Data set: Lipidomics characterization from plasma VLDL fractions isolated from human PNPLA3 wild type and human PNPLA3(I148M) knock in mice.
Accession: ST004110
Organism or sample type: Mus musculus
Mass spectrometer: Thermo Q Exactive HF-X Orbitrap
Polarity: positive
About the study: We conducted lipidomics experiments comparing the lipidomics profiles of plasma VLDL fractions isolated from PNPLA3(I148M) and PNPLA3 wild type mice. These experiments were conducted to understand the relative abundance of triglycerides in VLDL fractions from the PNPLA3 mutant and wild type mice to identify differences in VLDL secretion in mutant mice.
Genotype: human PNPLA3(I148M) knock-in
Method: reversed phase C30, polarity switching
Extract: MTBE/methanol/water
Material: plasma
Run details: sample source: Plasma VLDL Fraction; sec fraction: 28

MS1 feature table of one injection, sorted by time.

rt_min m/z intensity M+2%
12.40 209.140 4.3e5 -
12.40 365.136 4.2e5 -
12.40 474.391 4.1e5 -
12.40 215.150 3.8e5 -
12.40 483.409 2.9e5 -
12.40 303.180 2.7e5 -
12.40 263.125 2.7e5 -
12.40 325.161 2.4e5 -
12.41 754.537 9.1e5 -
12.41 745.695 7.5e5 -
12.41 493.473 6.6e5 -
12.41 337.105 6.5e5 -
12.41 303.118 6.2e5 -
12.41 367.325 3.8e5 -
12.41 288.253 3.7e5 -
12.41 233.079 3.3e5 -
12.41 517.257 3.3e5 -
12.41 392.313 3.3e5 -
12.41 319.173 3.2e5 -
12.41 406.329 2.8e5 -
12.41 205.145 2.5e5 -
12.41 778.538 2.5e5 -
12.41 226.191 2.3e5 -
12.41 752.561 2.2e5 -
12.41 254.124 2.2e5 -
12.41 259.140 2.2e5 -
12.41 246.243 2.1e5 -
12.43 229.130 6.1e5 -
12.43 623.504 4.3e5 -
12.43 628.499 3.1e5 -
12.43 610.186 3.0e5 -
12.43 731.688 2.6e5 -
12.44 786.505 1.0e6 -
12.44 512.416 5.2e5 -
12.44 281.136 3.9e5 -
12.44 749.532 3.1e5 -
12.44 688.522 2.5e5 -
12.46 806.059 6.6e5 -
12.46 615.487 2.6e5 -
12.47 827.608 6.2e5 -
12.49 1196.338 7.8e5 -
12.49 804.507 4.8e5 -
12.49 215.114 3.8e5 -
12.49 1195.333 3.8e5 -
12.50 783.753 4.2e5 -
12.52 1193.330 5.6e5 -
12.53 1195.836 1.2e6 -
12.53 1184.343 1.1e6 -
12.53 782.988 1.1e6 -
12.53 801.544 1.0e6 -
12.53 872.539 8.1e5 -
12.53 789.188 5.1e5 -
12.55 783.464 9.5e5 -
12.55 783.392 7.3e5 -
12.55 584.474 5.1e5 -
12.55 301.485 3.7e5 -
12.59 807.069 1.1e6 -
12.59 826.607 8.8e5 -
12.59 866.521 5.1e5 -
12.59 787.583 5.0e5 -
12.59 226.180 3.9e5 -
12.59 792.587 3.9e5 -
12.59 261.066 3.0e5 -
12.60 202.393 9.3e5 -
12.60 805.053 9.0e5 -
12.60 766.572 4.7e5 -
12.60 454.375 4.6e5 -
12.60 202.130 2.6e5 -
12.62 789.683 6.9e5 -
12.62 817.558 5.5e5 -
12.62 239.149 4.9e5 -
12.63 202.148 1.2e6 -
12.63 707.606 8.4e5 -
12.63 253.091 7.9e5 -
12.63 202.398 6.5e5 -
12.63 229.130 6.3e5 -
12.63 724.604 5.3e5 -
12.63 703.657 4.7e5 -
12.63 271.152 4.4e5 -
12.63 774.690 4.4e5 -
12.65 239.112 8.2e5 -
12.65 391.284 4.3e5 -
12.65 350.327 4.2e5 -
12.65 423.770 3.2e5 -
12.66 244.191 3.8e5 -
12.68 782.060 7.3e5 -
12.69 398.762 1.0e6 -
12.69 836.606 3.9e5 -
12.74 752.331 6.3e5 -
12.75 1159.331 9.5e5 -
12.75 759.199 7.3e5 -
12.76 757.808 8.5e5 -
12.76 842.524 6.6e5 -
12.76 301.484 4.8e5 -
12.78 758.397 1.1e6 -
12.78 764.885 6.4e5 -
12.80 224.952 9.7e5 -
12.81 771.063 6.4e5 -
12.81 399.263 5.4e5 -
12.82 781.053 9.8e5 -
